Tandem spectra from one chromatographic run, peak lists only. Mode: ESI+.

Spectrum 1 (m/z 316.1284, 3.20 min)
strong (>30%): 149.059
medium (5-30%): 105.035 148.074 150.063 166.085 194.079
weak (<5%): 291.167 301.156

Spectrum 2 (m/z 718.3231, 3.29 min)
strong (>30%): 404.204
medium (5-30%): 220.063 296.101 314.082 344.132 344.184 390.425 405.036 405.200 405.222

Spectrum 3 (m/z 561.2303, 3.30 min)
strong (>30%): 561.231
medium (5-30%): 174.095 280.118 287.141 300.130 337.102 350.120 368.126 482.328 558.232

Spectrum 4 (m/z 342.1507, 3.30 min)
strong (>30%): 105.034 163.073
medium (5-30%): 79.978 166.956 194.973 257.024 257.771 268.173 317.087 324.113

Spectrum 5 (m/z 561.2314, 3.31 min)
strong (>30%): 561.229
medium (5-30%): 212.054 240.050 282.121 369.210 411.066 423.167 426.103 440.120 454.170

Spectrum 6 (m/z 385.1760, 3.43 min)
strong (>30%): 161.059 193.125 197.086 197.138 247.130 328.093 334.206 367.169 383.218 383.309

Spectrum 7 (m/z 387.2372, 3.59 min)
strong (>30%): 353.248 387.235
medium (5-30%): 86.098 250.095 335.233 337.108 371.078 371.108 371.265 385.294

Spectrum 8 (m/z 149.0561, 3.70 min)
strong (>30%): 149.059
medium (5-30%): 105.034
weak (<5%): 94.066 104.136 106.035 122.018 123.086

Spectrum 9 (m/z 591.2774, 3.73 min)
strong (>30%): 343.165
medium (5-30%): 344.168
weak (<5%): 164.070 211.123 225.138 283.144 345.169 466.233 467.239 468.245

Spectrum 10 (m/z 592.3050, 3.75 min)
strong (>30%): 343.165
medium (5-30%): 211.122 344.168 466.234 467.237
weak (<5%): 164.072 180.101 283.146 345.170

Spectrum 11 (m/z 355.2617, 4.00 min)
strong (>30%): 355.264
medium (5-30%): 81.071 95.087 131.083 133.099 145.100 159.118 194.083 229.156 273.182

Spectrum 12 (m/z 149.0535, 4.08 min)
strong (>30%): 105.033
medium (5-30%): 106.035 123.900 128.019

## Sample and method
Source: Homo sapiens
Instrument: impact
Study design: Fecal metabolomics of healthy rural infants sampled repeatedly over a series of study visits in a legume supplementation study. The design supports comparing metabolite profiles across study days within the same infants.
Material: feces
Method: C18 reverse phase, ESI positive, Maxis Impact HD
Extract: ethanol-water (9:1)
Clinical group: healthy
Time: day 12
Study: Malawi Legume Study
